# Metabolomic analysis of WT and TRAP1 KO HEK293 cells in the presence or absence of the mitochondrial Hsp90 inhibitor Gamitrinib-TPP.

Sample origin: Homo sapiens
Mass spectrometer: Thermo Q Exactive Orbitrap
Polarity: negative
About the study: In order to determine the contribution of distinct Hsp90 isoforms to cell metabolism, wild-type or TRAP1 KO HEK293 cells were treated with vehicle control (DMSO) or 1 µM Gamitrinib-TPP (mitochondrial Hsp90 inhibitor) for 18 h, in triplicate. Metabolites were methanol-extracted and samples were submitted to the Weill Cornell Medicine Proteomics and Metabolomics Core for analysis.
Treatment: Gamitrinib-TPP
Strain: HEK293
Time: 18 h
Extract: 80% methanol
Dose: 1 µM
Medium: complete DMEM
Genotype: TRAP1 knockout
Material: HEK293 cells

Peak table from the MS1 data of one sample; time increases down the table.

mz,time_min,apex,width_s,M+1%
238.025,9.24,1.1e5,16,-
202.988,9.24,7.6e4,207,-
163.040,9.24,6.8e4,26,-
282.034,9.24,4.8e4,23,-
300.025,9.24,4.4e4,19,-
399.096,9.24,4.0e4,10,-
240.022,9.24,3.2e4,14,-
547.129,9.24,2.5e4,10,-
217.037,9.24,2.5e4,24,-
189.041,9.26,2.2e5,15,-
180.060,9.26,1.8e5,13,-
135.045,9.26,1.1e5,11,-
354.032,9.26,7.7e4,11,-
320.028,9.26,4.2e4,18,-
185.022,9.26,3.3e4,12,-
155.010,9.26,2.9e4,12,-
256.996,9.26,2.4e4,45,-
124.991,9.28,1.4e5,17,-
124.004,9.28,9.6e4,70,-
508.081,9.28,4.7e4,18,-
171.078,9.30,3.1e4,14,-
239.040,9.32,1.0e5,16,-
215.067,9.32,2.8e4,11,-
97.004,9.32,2.6e4,56,-
114.031,9.35,5.6e4,22,-
321.043,9.37,5.1e4,14,-
142.975,9.37,4.1e4,83,-
314.982,9.37,3.4e4,68,-
230.103,9.37,2.7e4,15,-
135.045,9.39,1.1e5,12,-
362.146,9.39,3.1e4,11,-
115.023,9.41,3.1e4,11,-
233.078,9.41,3.0e4,11,-
545.015,9.41,2.8e4,56,-
113.989,9.41,2.4e4,17,-
254.961,9.43,1.5e5,68,-
140.010,9.43,3.2e4,61,-
338.999,9.43,2.7e4,61,-
233.978,9.46,6.4e4,35,-
447.035,9.46,5.7e4,42,-
336.964,9.46,4.8e4,47,-
181.079,9.46,3.0e4,11,-
155.947,9.46,2.7e4,34,-
149.061,9.46,2.4e4,59,-
192.034,9.48,1.6e5,19,-
157.025,9.48,1.3e5,16,-
143.991,9.48,1.3e5,43,-
168.078,9.48,6.5e4,15,-
344.958,9.48,5.3e4,42,-
218.963,9.48,4.4e4,29,-
220.945,9.48,4.3e4,46,-
302.948,9.48,3.8e4,33,-
274.037,9.48,3.1e4,13,-
173.957,9.52,3.2e5,34,-
210.932,9.52,2.8e5,32,-
244.067,9.52,2.4e5,16,-
204.971,9.52,1.2e5,32,-
285.046,9.52,9.0e4,15,-
262.955,9.52,7.6e4,34,-
336.899,9.52,3.9e4,32,-
227.077,9.52,3.4e4,16,-
371.137,9.52,3.2e4,11,-
340.924,9.52,2.8e4,28,-
99.006,9.55,2.8e5,69,-
174.955,9.55,2.3e5,32,-
246.981,9.55,2.1e5,46,-
241.093,9.55,1.6e5,17,-
286.912,9.55,1.3e5,23,-
214.049,9.55,7.4e4,17,-
145.062,9.55,6.1e4,13,-
323.096,9.55,3.5e4,17,-
211.931,9.55,3.1e4,28,-
236.953,9.55,3.0e4,21,-
100.986,9.55,2.6e4,21,-
235.954,9.57,3.3e5,23,-
238.093,9.57,2.9e5,28,11
154.947,9.57,2.6e5,37,-
194.906,9.57,1.6e5,29,-
102.056,9.57,9.6e4,26,-
313.931,9.57,9.0e4,20,-
286.974,9.57,6.8e4,42,-
288.909,9.57,6.7e4,22,-
142.996,9.57,6.0e4,24,-
234.976,9.57,5.5e4,30,-
178.072,9.57,4.5e4,21,-
287.912,9.57,2.7e4,19,-
270.943,9.57,2.7e4,22,-
216.046,9.57,2.6e4,15,-
232.925,9.59,3.3e5,23,-
181.010,9.59,1.6e5,64,-
310.902,9.59,6.7e4,21,-
292.946,9.59,6.6e4,24,-
233.924,9.59,5.0e4,23,-
174.962,9.59,4.7e4,33,-
234.922,9.59,4.0e4,17,-
314.928,9.59,3.7e4,29,-
292.892,9.59,2.9e4,17,-
396.931,9.59,2.9e4,20,-
209.934,9.61,7.8e4,33,-
195.906,9.61,2.9e4,25,-
205.083,9.63,2.4e4,11,-
369.121,9.66,3.5e4,16,-
185.118,9.66,2.4e4,38,-
135.045,9.68,1.2e5,18,-
222.135,9.68,8.6e4,24,-
206.067,9.70,5.4e4,12,-
368.977,9.70,4.9e4,39,-
362.982,9.70,3.4e4,34,-
426.961,9.70,3.3e4,41,-
265.148,9.70,2.7e4,29,-
136.007,9.70,2.5e4,112,-
410.987,9.72,7.6e4,41,-
278.987,9.72,4.6e4,43,-
418.967,9.72,2.5e4,34,-
187.098,9.74,3.2e5,35,13
352.105,9.74,3.4e4,63,-
345.016,9.77,1.6e5,42,-
360.990,9.77,5.1e4,39,-
492.991,9.77,3.0e4,38,-
181.029,9.79,1.8e5,12,-
383.115,9.79,1.1e5,14,18
175.072,9.79,8.0e4,12,-
485.003,9.79,3.3e4,41,-
129.970,9.79,3.0e4,78,-
185.155,9.79,2.5e4,37,-
365.032,9.81,9.9e4,69,-
469.029,9.81,7.6e4,42,-
252.066,9.81,5.9e4,12,-
427.019,9.81,5.2e4,39,-
328.984,9.83,1.2e5,42,-
337.054,9.83,8.8e4,23,-
306.026,9.83,6.6e4,29,-
166.054,9.83,4.4e4,50,-
321.068,9.83,3.8e4,21,-
291.008,9.83,3.7e4,43,-
196.029,9.83,3.0e4,12,-
215.056,9.83,2.4e4,13,-
263.013,9.85,1.9e5,47,-
179.047,9.85,1.2e5,10,-
246.042,9.85,1.0e5,13,-
141.023,9.85,8.6e4,100,-
344.102,9.87,3.8e5,14,13
261.059,9.87,3.5e5,24,-
403.083,9.87,1.5e5,20,-
403.000,9.87,9.4e4,22,-
209.004,9.87,6.5e4,42,-
443.010,9.87,5.0e4,17,-
198.976,9.87,4.8e4,30,-
358.946,9.87,3.5e4,30,-
285.026,9.87,3.1e4,68,-
275.054,9.87,3.1e4,13,-
410.048,9.87,2.9e4,9,-
321.080,9.90,4.1e5,26,-
387.026,9.90,2.6e5,42,12
320.997,9.90,1.4e5,24,-
135.045,9.90,1.2e5,14,-
449.108,9.90,5.1e4,17,-
328.045,9.90,5.1e4,9,-
359.036,9.90,4.0e4,13,-
419.058,9.90,4.0e4,19,-
148.015,9.90,3.0e4,5,-
173.046,9.90,2.9e4,71,-
525.013,9.90,2.8e4,13,-
383.065,9.90,2.8e4,13,-
116.973,9.92,3.1e5,49,-
285.083,9.92,2.4e5,13,-
153.017,9.92,2.2e5,24,-
201.038,9.92,1.5e5,22,-
238.994,9.92,1.3e5,26,-
99.045,9.92,9.5e4,48,-
178.973,9.92,8.2e4,32,-
307.084,9.92,7.0e4,18,-
135.031,9.92,6.0e4,8,-
211.040,9.92,5.2e4,10,-
280.978,9.92,4.9e4,23,-
282.958,9.92,3.8e4,25,-
152.002,9.92,2.9e4,17,-
283.041,9.92,2.6e4,13,-
215.022,9.94,1.8e5,24,-
215.041,9.94,1.4e5,21,-
116.929,9.94,1.2e5,81,-
179.063,9.94,1.2e5,19,-
89.027,9.94,6.9e4,33,-
343.062,9.94,6.7e4,22,-
135.945,9.94,5.3e4,60,-
119.039,9.94,4.1e4,35,-
239.023,9.94,4.1e4,30,-
215.050,9.94,3.7e4,21,-
243.049,9.94,3.6e4,28,-
141.024,9.94,3.6e4,75,-
260.975,9.94,3.4e4,38,-
262.063,9.94,3.4e4,14,-
293.010,9.94,2.5e4,13,-
222.044,9.96,1.5e5,12,-
124.004,9.96,1.0e5,31,-
118.970,9.96,9.2e4,53,-
360.087,9.96,6.6e4,11,-
137.987,9.96,5.8e4,41,-
168.030,9.96,4.2e4,41,-
154.026,9.96,4.0e4,37,-
144.041,9.96,3.4e4,27,-
141.005,9.96,3.0e4,17,-
217.108,9.96,2.8e4,14,-
215.044,9.98,1.8e5,30,-
215.024,9.98,1.6e5,26,-
179.064,9.98,1.5e5,31,-
171.027,9.98,1.1e5,25,-
215.019,9.98,6.7e4,19,-
141.012,9.98,6.6e4,16,-
402.108,9.98,5.8e4,15,-
258.982,9.98,5.7e4,25,-
119.039,9.98,5.5e4,45,-
235.020,9.98,5.2e4,22,-
268.068,9.98,4.4e4,21,-
93.009,9.98,3.1e4,6,-
140.973,9.98,2.8e4,63,-
88.988,9.98,2.7e4,8,-
183.041,9.98,2.6e4,13,-
178.993,10.00,5.0e4,37,-
214.951,10.00,5.0e4,20,-
89.002,10.00,3.2e4,22,-
156.042,10.00,2.8e4,9,-
217.012,10.00,2.5e4,20,-
121.039,10.02,8.2e4,44,-
91.029,10.02,8.0e4,43,-
458.075,10.02,6.1e4,11,-
244.056,10.02,5.6e4,41,-
398.053,10.02,4.9e4,9,-
392.046,10.02,4.9e4,11,-
119.031,10.02,4.0e4,10,-
185.155,10.02,2.5e4,10,-
294.069,10.04,4.1e5,14,11
376.071,10.04,1.8e5,12,-
308.099,10.04,1.7e5,24,-
212.055,10.04,1.2e5,12,-
316.050,10.04,1.2e5,11,-
83.014,10.04,1.0e5,38,-
310.042,10.04,6.0e4,12,-
332.024,10.04,6.0e4,8,-
436.081,10.04,4.9e4,10,-
311.099,10.04,4.0e4,7,-
89.028,10.04,3.9e4,38,-
347.075,10.04,3.2e4,10,-
270.024,10.04,3.0e4,10,-
179.014,10.04,2.9e4,21,-
101.021,10.04,2.8e4,11,-
134.025,10.04,2.7e4,17,-
102.028,10.06,1.6e5,42,-
234.047,10.06,1.1e5,17,-
215.047,10.06,6.9e4,20,-
387.099,10.06,6.3e4,12,-
220.082,10.06,5.9e4,8,-
288.051,10.06,5.2e4,8,-
408.162,10.06,5.1e4,12,-
145.062,10.06,4.3e4,18,-
274.040,10.06,3.9e4,12,-
529.122,10.06,3.8e4,6,-
299.098,10.06,3.7e4,20,-
139.985,10.06,3.6e4,12,-
119.041,10.06,2.5e4,17,-
95.014,10.08,2.1e5,38,-
152.044,10.08,1.4e5,16,-
349.162,10.08,1.1e5,17,-
89.022,10.08,1.0e5,42,-
447.120,10.08,9.9e4,12,-
269.088,10.08,8.9e4,39,-
211.083,10.08,6.6e4,13,-
119.030,10.08,5.9e4,26,-
95.976,10.08,5.8e4,25,-
311.169,10.08,5.1e4,26,-
132.067,10.08,4.7e4,24,-
370.054,10.08,4.5e4,8,-
203.104,10.08,3.8e4,5,-
161.036,10.08,3.8e4,85,-
267.072,10.08,3.7e4,18,-
155.010,10.08,3.5e4,54,-
300.076,10.08,3.2e4,7,-
154.995,10.08,3.2e4,14,-
398.120,10.08,2.8e4,8,-
162.049,10.10,2.6e5,38,18
132.030,10.10,1.7e5,36,-
162.041,10.10,1.4e5,13,-
135.045,10.10,1.2e5,13,-
250.021,10.10,1.0e5,18,-
305.096,10.10,1.0e5,12,-
161.056,10.10,8.1e4,10,-
283.102,10.10,5.7e4,12,-
273.121,10.10,5.4e4,7,-
392.129,10.10,5.3e4,7,-
226.065,10.10,4.8e4,28,-
458.147,10.10,4.6e4,7,-
245.114,10.10,4.6e4,11,-
169.062,10.10,4.5e4,6,-
221.012,10.10,4.4e4,29,-
403.072,10.10,4.3e4,13,-
159.041,10.10,4.3e4,23,-
312.823,10.10,3.5e4,14,-
265.148,10.10,3.4e4,15,-
122.033,10.10,3.2e4,10,-
151.051,10.10,3.0e4,7,-
74.025,10.12,3.7e5,6,-
120.038,10.12,3.3e5,56,-
365.117,10.12,3.0e5,13,-
342.120,10.12,1.5e5,16,-
150.049,10.12,6.9e4,26,-
462.097,10.12,5.6e4,13,-
154.051,10.12,5.1e4,125,-
81.035,10.12,4.6e4,23,-
401.075,10.12,3.9e4,18,-
114.936,10.12,3.6e4,24,-
117.031,10.12,3.4e4,8,-
436.165,10.14,3.7e5,12,15
463.094,10.14,2.4e5,22,15
361.007,10.14,2.3e5,24,14
228.039,10.14,1.4e5,18,-
190.018,10.14,8.5e4,19,-
360.011,10.14,7.4e4,17,-
341.072,10.14,7.2e4,14,-
567.237,10.14,6.6e4,11,-
381.091,10.14,6.3e4,10,-
198.050,10.14,6.2e4,18,-
343.122,10.14,5.9e4,8,-
133.992,10.14,4.4e4,45,-
391.021,10.14,4.2e4,53,-
341.150,10.14,3.0e4,12,-
213.063,10.14,2.6e4,10,-
188.021,10.16,2.7e5,20,-
128.010,10.16,1.9e5,114,-
299.088,10.16,1.6e5,13,-
261.132,10.16,1.4e5,12,-
311.110,10.16,1.1e5,14,-
589.219,10.16,1.1e5,12,-
387.165,10.16,1.0e5,11,-
518.168,10.16,9.6e4,11,-
222.062,10.16,8.9e4,33,-
545.253,10.16,5.1e4,11,-
316.097,10.16,5.0e4,14,-
178.995,10.16,4.2e4,12,-
284.111,10.16,3.4e4,12,-
118.041,10.16,3.3e4,34,-
290.088,10.18,2.1e5,13,15
112.052,10.18,1.6e5,20,-
126.031,10.18,1.6e5,22,-
282.034,10.18,1.6e5,19,-
304.028,10.18,7.0e4,16,-
452.139,10.18,6.5e4,13,-
142.026,10.18,5.0e4,7,-
179.119,10.18,4.9e4,17,-
93.009,10.18,2.8e4,7,-
316.117,10.20,4.2e5,14,17
131.046,10.20,2.0e5,14,-
118.044,10.20,1.2e5,8,-
242.080,10.20,1.1e5,15,-
97.029,10.20,1.0e5,39,-
392.201,10.20,8.1e4,10,-
166.039,10.20,5.9e4,6,-
118.043,10.20,5.8e4,11,-
191.056,10.20,4.2e4,45,-
328.125,10.20,3.5e4,6,-
145.999,10.20,3.5e4,12,-
366.119,10.20,3.5e4,16,-
162.031,10.20,3.0e4,11,-
90.028,10.22,3.9e5,44,-
118.046,10.22,3.6e5,13,-
323.079,10.22,2.2e5,11,-
298.100,10.22,1.8e5,14,-
179.048,10.22,1.7e5,19,-
131.059,10.22,1.1e5,14,-
322.083,10.22,8.8e4,17,-
72.017,10.22,6.4e4,38,-
244.982,10.22,5.9e4,37,-
171.041,10.22,5.6e4,18,-
185.155,10.22,3.5e4,11,-
118.055,10.24,3.0e5,18,-
89.044,10.24,2.1e5,21,-
154.087,10.24,1.6e5,41,-
546.172,10.24,1.3e5,11,-
74.530,10.24,1.0e5,15,-
205.052,10.24,6.7e4,38,-
440.127,10.24,6.0e4,10,-
159.103,10.24,3.4e4,17,-
306.100,10.26,4.0e5,11,13
424.154,10.26,3.0e5,10,12
125.024,10.26,3.0e5,41,-
353.106,10.26,2.3e5,13,-
118.045,10.26,1.5e5,13,-
287.077,10.26,1.4e5,12,-
221.067,10.26,1.0e5,29,-
577.207,10.26,7.5e4,8,-
249.120,10.26,7.4e4,11,-
506.156,10.26,6.6e4,11,-
858.944,10.26,4.2e4,10,-
385.975,10.26,3.6e4,96,-
565.196,10.26,3.5e4,6,-
118.057,10.28,1.8e5,13,-
305.104,10.28,1.1e5,12,-
276.040,10.28,7.6e4,18,-
203.029,10.28,7.4e4,16,-
435.108,10.28,6.8e4,15,-
118.036,10.28,5.3e4,12,-
